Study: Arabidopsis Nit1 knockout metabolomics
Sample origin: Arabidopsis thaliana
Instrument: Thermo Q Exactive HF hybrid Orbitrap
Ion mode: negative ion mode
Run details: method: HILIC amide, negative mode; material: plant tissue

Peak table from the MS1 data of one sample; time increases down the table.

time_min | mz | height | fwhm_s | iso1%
4.67 | 287.0045 | 1.1e6 | 5 | 25
4.67 | 390.0365 | 9.1e5 | 3 | -
4.67 | 210.9825 | 6.9e5 | 5 | -
4.67 | 189.0034 | 6.3e5 | 4 | -
4.67 | 130.9975 | 4.5e5 | 3 | -
4.67 | 254.0311 | 4.3e5 | 6 | -
4.67 | 185.0084 | 3.5e5 | 3 | -
4.67 | 567.2091 | 3.3e5 | 5 | -
4.67 | 253.9407 | 3.2e5 | 12 | -
4.67 | 240.9964 | 2.8e5 | 4 | -
4.67 | 83.0126 | 3.9e6 | 6 | 3
4.67 | 391.0327 | 3.4e6 | 3 | 13
4.67 | 101.0232 | 2.2e6 | 4 | 5
4.67 | 430.1214 | 2.2e6 | 3 | 17
4.67 | 115.0025 | 1.7e6 | 5 | -
4.67 | 163.0062 | 1.5e6 | 3 | -
4.67 | 73.0282 | 1.3e6 | 6 | -
4.67 | 127.0026 | 7.2e5 | 6 | -
4.67 | 86.7561 | 6.5e5 | 4 | -
4.67 | 88.9868 | 6.0e5 | 4 | -
4.67 | 355.0344 | 6.0e5 | 3 | -
4.67 | 230.9974 | 5.1e5 | 4 | -
4.67 | 400.9450 | 4.7e5 | 4 | -
4.67 | 140.9852 | 3.9e5 | 4 | -
4.67 | 418.1359 | 3.9e5 | 7 | -
4.67 | 253.9997 | 3.9e5 | 3 | -
4.67 | 68.9968 | 3.8e5 | 5 | -
4.67 | 86.7578 | 3.3e5 | 4 | -
4.67 | 313.1328 | 3.3e5 | 4 | -
4.67 | 166.9952 | 3.2e5 | 5 | -
4.67 | 170.9928 | 3.2e5 | 4 | -
4.67 | 289.0202 | 3.0e5 | 3 | -
4.67 | 254.0276 | 2.9e5 | 3 | -
4.67 | 256.9706 | 2.7e5 | 4 | -
4.68 | 325.1143 | 4.9e5 | 11 | -
4.69 | 155.0341 | 5.0e5 | 4 | -
4.69 | 67.0176 | 4.4e5 | 6 | -
4.69 | 359.0988 | 3.7e5 | 6 | -
4.69 | 254.0876 | 3.6e5 | 6 | -
4.69 | 517.2116 | 3.5e5 | 3 | -
4.69 | 503.1961 | 3.2e5 | 3 | -
4.69 | 297.1014 | 3.1e5 | 4 | -
4.69 | 311.1689 | 3.1e5 | 3 | -
4.70 | 96.9589 | 1.2e6 | 3 | -
4.70 | 119.0271 | 9.0e5 | 3 | -
4.70 | 281.0878 | 8.3e5 | 7 | -
4.70 | 322.0781 | 6.0e5 | 6 | -
4.70 | 119.0298 | 4.5e5 | 7 | -
4.70 | 315.0031 | 4.2e5 | 10 | -
4.70 | 414.1044 | 4.1e5 | 7 | -
4.70 | 290.9451 | 3.3e5 | 3 | -
4.70 | 259.1188 | 3.1e5 | 3 | -
4.70 | 130.0499 | 1.2e6 | 7 | -
4.70 | 284.0776 | 3.7e5 | 6 | -
4.72 | 99.0092 | 4.6e5 | 9 | -
4.73 | 237.0402 | 2.8e6 | 4 | 11
4.73 | 115.0693 | 1.3e6 | 4 | -
4.73 | 330.0832 | 8.8e5 | 7 | -
4.73 | 521.2031 | 6.7e5 | 6 | 29
4.73 | 301.0931 | 3.5e5 | 4 | -
4.74 | 122.0236 | 4.1e5 | 8 | -
4.74 | 399.0935 | 3.9e5 | 3 | -
4.75 | 347.0985 | 3.9e5 | 5 | -
4.75 | 305.0879 | 3.7e5 | 4 | -
4.76 | 122.9746 | 3.7e6 | 7 | -
4.76 | 96.9589 | 1.6e6 | 2 | -
4.76 | 222.0769 | 8.2e5 | 5 | 18
4.76 | 351.8615 | 7.5e5 | 4 | -
4.76 | 353.8585 | 7.1e5 | 4 | -
4.76 | 315.8845 | 6.5e5 | 3 | -
4.76 | 458.1526 | 6.3e5 | 2 | -
4.76 | 197.8073 | 5.2e5 | 3 | -
4.76 | 476.1411 | 5.2e5 | 2 | -
4.76 | 317.8816 | 4.5e5 | 4 | -
4.76 | 556.0664 | 4.5e5 | 3 | -
4.76 | 345.1193 | 4.5e5 | 5 | -
4.76 | 560.0708 | 3.6e5 | 3 | -
4.76 | 480.1016 | 3.5e5 | 4 | -
4.76 | 369.1193 | 3.4e5 | 4 | -
4.76 | 475.9164 | 3.1e5 | 3 | -
4.76 | 199.8044 | 2.7e5 | 3 | -
4.76 | 100.9324 | 7.8e5 | 13 | -
4.76 | 160.8411 | 4.4e5 | 5 | -
4.77 | 187.8603 | 6.2e5 | 4 | -
4.77 | 189.8574 | 4.3e5 | 5 | -
4.77 | 214.8796 | 3.8e5 | 5 | -
4.78 | 71.0126 | 3.2e6 | 4 | -
4.78 | 194.9962 | 1.2e6 | 3 | -
4.78 | 289.0679 | 7.0e5 | 5 | 8
4.78 | 283.0858 | 5.2e5 | 3 | -
4.78 | 195.8104 | 3.0e5 | 3 | -
4.78 | 243.0622 | 1.7e6 | 5 | 9
4.78 | 101.0232 | 1.4e6 | 4 | -
4.78 | 565.1929 | 5.8e5 | 4 | 33
4.78 | 381.0829 | 4.8e5 | 8 | 12
4.78 | 291.0841 | 4.2e5 | 4 | -
4.78 | 379.0691 | 4.1e5 | 3 | -
4.80 | 312.0952 | 6.8e5 | 5 | 16
4.80 | 197.0562 | 4.5e5 | 3 | -
4.80 | 272.0262 | 4.1e5 | 4 | -
